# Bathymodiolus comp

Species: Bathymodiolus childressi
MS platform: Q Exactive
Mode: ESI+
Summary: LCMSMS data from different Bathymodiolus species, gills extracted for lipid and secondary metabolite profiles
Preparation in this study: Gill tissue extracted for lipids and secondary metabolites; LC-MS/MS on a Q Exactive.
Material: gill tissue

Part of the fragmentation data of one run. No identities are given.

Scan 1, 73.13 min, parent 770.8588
59.0499:23 80.9485:112 82.9454:23 86.0970:74 90.9770:368 91.0578:32 95.0861:23 120.9669:33 146.9818:26 158.9643:271 164.0083:28 167.0556:22 167.9799:95 184.0734:887 185.0772:22 185.9901:24 216.9226:203 218.9202:32 226.9515:999 362.9279:34 373.1832:21 454.7212:34 468.7362:171 481.7552:22 482.7538:446 483.7531:24 495.7737:22 496.7703:306 498.7497:37 510.7871:26 530.7698:25 558.8083:34 572.8211:73 681.9585:21 697.9810:21 732.4333:25

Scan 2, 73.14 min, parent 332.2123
80.9484:14 98.9845:27 116.9637:7 131.9877:7 132.9586:8 144.9588:8 240.2699:7 268.2634:36 269.2667:82 270.2698:291 271.2726:31 272.2216:8 322.9019:18 332.2122:999

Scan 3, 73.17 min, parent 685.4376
57.0706:11 59.0499:10 62.9824:10 80.9485:104 82.9455:15 88.0578:7 90.9770:177 91.0585:10 137.1803:8 158.9643:123 169.0412:9 194.0518:9 198.9572:10 206.8956:9 208.8923:35 216.9229:189 218.9202:114 226.9514:210 232.8054:8 257.9743:10 359.0255:11 361.0379:9 427.2164:9 522.4034:10 685.4357:999

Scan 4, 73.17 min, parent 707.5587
66.9448:99 80.9485:23 86.0975:11 90.9772:135 95.0865:11 110.0669:10 120.9665:41 137.8946:10 158.9644:63 164.0088:55 207.0572:10 216.9239:47 226.9514:83 231.7536:11 341.2466:21 367.3211:64 397.2742:48 545.4573:25 567.4382:50 707.5615:999

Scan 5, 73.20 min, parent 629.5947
57.0708:31 59.0500:116 69.0705:35 80.9484:176 82.9452:66 89.0604:31 90.9771:709 107.9674:32 158.9643:263 216.9234:176 218.9207:41 226.9520:313 240.2322:879 256.9525:28 268.2635:999 268.2926:32 269.2688:39 301.1428:205 301.2842:293 329.3143:225 515.0861:38

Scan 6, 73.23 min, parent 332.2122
80.9483:13 91.0547:8 98.9846:33 103.9563:11 131.9879:8 132.9592:8 144.9585:8 268.2633:35 269.2669:82 270.2700:289 271.2726:30 272.2226:9 321.9044:8 322.9028:13 332.2126:999

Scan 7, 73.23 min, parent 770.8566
59.0500:27 80.9484:158 82.9454:21 86.0969:75 90.9771:346 120.9669:22 158.9642:329 167.9801:107 184.0734:760 185.9908:42 216.9224:263 218.9193:40 226.9516:999 439.9152:28 454.7238:22 468.7365:196 481.7563:32 482.7549:500 483.7498:26 496.7727:378 498.7483:38 510.7855:25 516.7600:38 572.8228:85 727.4602:36

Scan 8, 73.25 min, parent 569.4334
80.9486:452 82.9456:241 89.0607:63 90.9773:999 158.9644:367 190.9888:59 216.9228:60 226.9520:134 383.1680:97 404.7173:67 419.8022:59 489.2873:301

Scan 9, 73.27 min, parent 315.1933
57.0707:33 62.9825:43 80.9485:44 84.0814:33 85.9461:36 90.9773:98 102.9487:95 116.9645:56 119.9513:37 144.9951:76 145.9669:30 163.0059:96 163.9772:30 197.9203:39 209.8921:34 215.0887:55 218.1908:33 220.8842:37 240.2321:93 254.2121:999 254.2483:537 255.1565:63 255.2141:78 255.2526:37 268.2643:40 269.2671:387 270.2436:53 270.2708:44 308.8086:41

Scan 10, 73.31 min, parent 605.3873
80.9484:68 82.9452:8 90.9772:62 128.9534:7 158.9644:36 206.8933:26 216.9226:102 226.9511:35 272.9463:7 285.3187:5 294.9589:5 324.7913:5 391.8959:5 406.0049:5 423.8871:9 544.5048:6 605.3872:999

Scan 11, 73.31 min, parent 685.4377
57.0345:9 59.0500:20 80.9484:90 82.9454:44 90.9770:165 158.9643:117 208.8912:11 216.9229:160 218.9202:127 220.9861:9 226.9515:197 366.8136:10 541.5107:9 685.4360:999

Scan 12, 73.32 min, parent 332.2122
80.9485:12 85.9458:7 98.9847:40 103.9564:9 131.9875:9 132.9589:11 144.9587:8 240.2690:7 268.2634:36 269.2670:79 270.2700:277 271.2727:28 272.2226:9 321.9069:8 322.9028:15 332.2126:999

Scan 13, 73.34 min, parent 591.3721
64.0804:8 71.0858:8 79.0371:7 80.9483:58 86.1072:9 90.9772:113 158.9636:35 216.9223:14 226.9512:33 387.0088:11 439.9120:11 491.2936:8 545.3622:39 553.3326:11 591.3718:999

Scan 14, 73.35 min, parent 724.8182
62.9825:82 66.9080:215 66.9119:261 80.9484:251 81.0704:66 82.9456:103 90.9772:999 120.9658:67 158.9642:576 198.9569:69 216.9233:357 218.9208:117 226.9515:659 383.1870:58 385.1807:109 454.7218:459 456.7034:122 464.1418:67 468.7390:825 482.7545:762 484.7392:63 502.7409:89 504.7750:233 518.7932:96 519.7673:82 526.7079:121 526.7798:77 542.7006:107 544.7953:94 548.6732:61 549.8154:99 556.7147:224 560.6770:73 562.6939:292 576.7091:279 590.7169:120

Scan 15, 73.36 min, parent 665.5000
80.9484:67 82.9456:29 90.9772:138 130.0030:197 148.0134:999 158.9644:71 198.9568:52 216.9230:70 226.9515:83 500.4805:24 540.4756:629 541.4807:93 548.6766:36 558.4859:744 559.4892:119

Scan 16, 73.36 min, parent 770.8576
59.0497:22 80.9483:141 82.9458:22 86.0970:76 90.9771:307 95.0859:28 120.9661:27 158.9642:308 167.9802:65 184.0734:759 185.0781:27 216.9225:189 226.9517:999 236.9388:23 362.9280:24 454.7197:27 468.7396:186 480.7555:30 481.7616:31 482.7544:495 483.7538:42 495.7720:28 496.7709:389 497.7681:25 498.7507:36 516.7607:37 541.7994:25 558.8057:29 572.8209:71 578.7917:21

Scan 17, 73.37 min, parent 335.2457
62.9826:134 80.9485:201 82.9454:84 85.9458:54 89.0603:60 90.9772:191 102.9485:79 103.9564:53 116.9641:61 118.9437:32 119.9513:53 131.9874:58 132.9585:82 144.9589:47 144.9959:32 163.0055:54 201.8648:100 208.8846:62 219.8759:207 220.8839:51 225.8860:88 226.8939:73 236.8786:73 238.2164:646 250.8938:86 253.8808:94 254.8885:71 274.1932:999 275.1964:81 303.1415:369 308.8086:122 309.8127:96 320.9048:84 324.8553:64 324.8999:72 326.8187:51

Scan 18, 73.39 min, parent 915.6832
80.9483:183 82.9456:32 86.0970:141 90.9770:472 97.1018:45 146.9814:264 158.9645:354 216.9229:257 226.9516:511 257.0789:58 271.0946:361 272.1012:36 339.1546:41 395.8866:40 407.2228:33 475.2845:51 579.2887:56 579.7916:65 580.2938:46 580.7866:66 611.4134:43 679.4715:57 687.4755:40 779.7974:38 787.5543:43 788.5628:50 815.6062:38 841.6470:65 854.6512:53 855.6577:322 856.6644:100 869.6377:291 884.6708:290 885.6717:999 886.6781:230 915.6793:276

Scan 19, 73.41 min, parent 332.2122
80.9484:14 85.9459:8 98.9846:36 119.9514:8 131.9878:8 268.2636:30 269.2668:90 270.2698:286 271.2726:32 321.9049:7 322.9022:18 332.2123:999

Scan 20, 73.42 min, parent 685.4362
79.0547:10 80.9483:104 81.0703:10 82.9455:58 90.9770:191 132.0399:10 158.9644:165 185.1526:10 208.8912:14 216.9227:200 218.9197:151 226.9516:207 305.8727:9 351.0808:12 520.1484:10 685.4352:999

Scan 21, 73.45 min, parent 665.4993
66.9082:48 80.9484:55 90.9771:108 101.9719:28 130.0030:231 148.0134:999 158.9643:70 198.9568:51 216.9224:55 218.9199:25 226.9511:98 500.4809:24 540.4753:601 541.4794:95 548.6765:30 558.4858:826 559.4900:121

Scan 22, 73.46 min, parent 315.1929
62.9827:47 70.0659:29 80.9486:39 84.0817:34 90.9771:60 102.9484:78 116.9645:50 119.9513:29 144.9953:51 163.0059:72 215.0891:27 218.1909:38 220.8844:39 240.2322:84 254.2127:999 254.2488:493 255.1578:60 255.2150:69 255.2516:31 268.2646:43 269.2668:325 270.2432:58 270.2707:47 270.8578:28 308.8083:36

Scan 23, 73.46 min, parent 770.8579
59.0500:26 80.9484:132 86.0968:31 90.9771:376 95.0859:28 146.9822:21 150.0655:22 158.9643:325 167.9796:70 184.0734:735 216.9229:258 218.9198:30 226.9515:999 353.9047:23 439.9149:21 454.7230:42 464.7434:31 466.7443:23 467.7466:22 468.7392:237 480.7591:28 481.7609:83 482.7549:637 483.7525:36 494.7769:27 495.7721:84 496.7705:413 497.7727:27 498.7519:129 516.7630:75 530.7708:23 558.8093:39 572.8239:115 727.4783:26 753.2234:24

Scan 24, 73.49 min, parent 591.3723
51.0144:9 57.0706:13 80.9482:51 90.9772:122 158.9637:40 216.9219:15 226.9503:34 387.0088:10 405.8734:13 423.8802:15 491.3699:12 545.3611:55 553.0283:10 591.3711:999

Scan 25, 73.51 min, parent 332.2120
80.9484:8 85.9460:8 98.9846:28 103.9561:8 132.9586:8 240.2683:7 268.2635:32 269.2668:81 270.2699:278 271.2729:33 272.2230:8 321.9052:8 322.9021:18 332.2124:999

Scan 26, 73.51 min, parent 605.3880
80.9483:80 82.9453:7 90.9771:77 128.9535:8 158.9642:30 160.1727:5 206.8937:29 216.9229:106 226.9518:37 332.8375:5 405.8731:6 423.8831:7 605.3875:999

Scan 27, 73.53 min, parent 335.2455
57.0707:68 62.9824:158 80.9485:207 82.9456:84 85.9463:78 90.9773:161 102.9489:85 103.9565:89 119.9514:54 132.9590:63 144.9590:34 163.0058:30 201.8653:89 208.8841:70 209.8903:40 219.8753:261 220.8840:97 225.8870:55 226.8943:76 236.8767:108 238.2166:642 250.8944:68 252.8940:63 253.8827:65 254.8888:93 274.1635:33 274.1933:999 275.1974:59 281.8215:32 303.1410:360 306.8129:31 308.8074:141 309.8156:85 320.9046:128 324.9011:71 326.8191:59

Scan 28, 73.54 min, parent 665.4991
80.9485:43 90.9772:125 130.0029:210 148.0134:999 158.9642:65 198.9568:48 216.9226:67 226.9517:106 540.4758:585 541.4770:82 548.6766:26 558.4857:746 559.4890:130 562.6920:29

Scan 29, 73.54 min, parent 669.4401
57.0706:49 59.0498:76 80.9486:427 90.9772:999 158.9641:430 175.0594:51 198.9565:48 216.9232:247 218.9195:72 226.9522:489 329.2419:51 339.1568:58 376.3611:59 463.2745:83 561.4971:57 589.4271:78 669.4376:827

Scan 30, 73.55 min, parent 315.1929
51.9407:35 62.9824:50 80.9485:22 84.0814:43 90.9772:65 102.9486:82 103.9563:32 116.9643:52 144.9953:51 163.0058:105 215.0890:44 218.1905:33 220.8839:41 240.2322:71 254.2120:999 254.2482:538 255.1566:69 255.2152:68 268.2637:46 269.2670:400 270.2430:51 270.2702:41

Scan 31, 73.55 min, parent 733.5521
59.0500:291 62.9824:75 71.0864:55 79.8952:48 80.9484:283 82.9453:103 90.9771:999 92.0315:49 147.1880:49 158.9639:554 167.9803:118 184.0741:489 198.9562:398 208.8898:60 216.7936:53 216.9227:533 218.9202:108 226.9518:795 284.1779:55 322.9096:56 413.2044:67 491.3172:69 699.4593:68 733.5572:727

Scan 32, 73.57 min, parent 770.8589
80.9486:102 82.9456:36 86.0970:26 90.9771:360 95.0857:24 120.9666:25 158.9641:327 164.0092:24 167.9800:119 184.0736:706 185.9903:26 198.9566:30 216.9230:220 218.9208:30 226.9518:999 362.9265:27 454.7241:74 466.7416:27 467.7415:40 468.7389:288 480.7587:39 481.7582:99 482.7543:624 483.7536:41 495.7733:38 496.7711:539 497.7667:77 498.7494:73 510.7874:39 512.7671:29 516.7562:77 530.7751:30 558.8046:37 572.8196:127 578.8002:23 727.4557:32

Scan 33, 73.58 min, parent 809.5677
57.0707:25 62.9826:29 71.0861:23 80.9485:120 81.0704:34 82.9454:25 83.0861:23 85.1019:26 86.0972:197 90.9772:290 95.0861:28 120.9661:28 146.9817:392 158.9643:172 164.0090:23 167.9800:24 179.0318:165 184.0733:412 185.0769:22 206.8939:26 216.9229:305 218.9195:38 226.9518:248 244.0709:133 287.0900:143 625.5167:66 626.5200:32 649.0170:23 735.5316:999 736.5380:258 779.5490:72

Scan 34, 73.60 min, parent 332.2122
80.9485:12 85.9460:8 98.9846:32 102.9486:7 103.9561:8 130.9801:8 131.9878:8 132.9589:9 144.9584:9 240.2684:9 268.2638:33 269.2668:79 270.2700:277 271.2728:37 272.2205:7 321.9048:7 322.9022:20 332.2124:999

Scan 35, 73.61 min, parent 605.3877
80.9484:60 90.9772:62 158.9642:32 206.8941:26 216.9228:120 216.9433:6 226.9513:36 264.8524:8 605.3882:999

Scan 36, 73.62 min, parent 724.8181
62.9827:65 80.9485:313 90.9773:992 116.8692:54 135.1168:61 145.0222:62 158.9643:458 198.9574:112 216.9236:309 218.9210:106 226.9518:598 440.7108:84 454.7247:458 467.7422:82 468.7400:900 474.7219:58 482.7538:999 484.7312:82 486.7124:78 490.7612:76 502.7458:86 504.7803:267 518.7938:86 519.7668:76 522.7344:67 542.6974:79 544.7947:70 548.6744:109 549.8100:98 556.7182:121 562.6912:280 576.7050:336 578.6860:87 590.7200:115 592.6989:78 694.2441:67

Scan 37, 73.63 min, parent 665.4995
80.9484:46 90.9772:133 130.0030:229 148.0134:999 158.9637:65 198.9570:68 216.9230:74 226.9517:112 500.4817:33 540.4756:623 541.4801:97 548.6787:36 558.4860:855 559.4902:130

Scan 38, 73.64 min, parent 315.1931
62.9824:47 70.0659:27 80.9486:29 84.0813:42 90.9771:87 102.9486:82 116.9639:52 144.9954:66 163.0055:82 215.0893:31 218.1906:37 220.8835:27 240.2316:79 254.2119:999 254.2481:504 255.1554:56 255.2151:72 255.2520:39 268.2646:39 269.2667:374 270.2422:53 270.2709:49 308.8074:35

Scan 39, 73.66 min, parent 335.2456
62.9825:138 80.9484:189 82.9454:59 85.9458:54 89.0602:49 90.9771:195 102.9484:58 103.9564:46 116.9639:65 118.9437:57 119.9510:67 130.9799:49 131.9876:67 132.9588:67 144.9587:58 163.0058:68 201.8654:60 208.8836:78 219.8752:275 220.8834:76 225.8855:52 226.8939:84 236.8783:67 238.2164:680 250.8940:88 253.8810:81 254.8883:107 268.9038:46 274.1932:999 275.1961:80 303.1416:370 308.8080:113 309.8140:98 320.9059:74 324.8569:62 324.8995:90

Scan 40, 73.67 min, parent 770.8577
59.0498:33 80.9483:171 86.0970:60 90.9770:341 158.9638:316 167.9798:99 184.0732:630 185.9913:20 216.9224:240 226.9513:999 307.1349:21 362.9226:28 454.7217:69 466.7433:35 467.7444:21 468.7383:273 480.7589:35 481.7562:68 482.7542:663 483.7532:74 484.7350:27 495.7731:39 496.7705:449 497.7690:25 498.7523:105 502.7419:24 510.7823:42 512.7603:25 516.7613:43 530.7759:40 540.8049:24 558.8040:70 564.7810:39 572.8214:117 578.7925:28
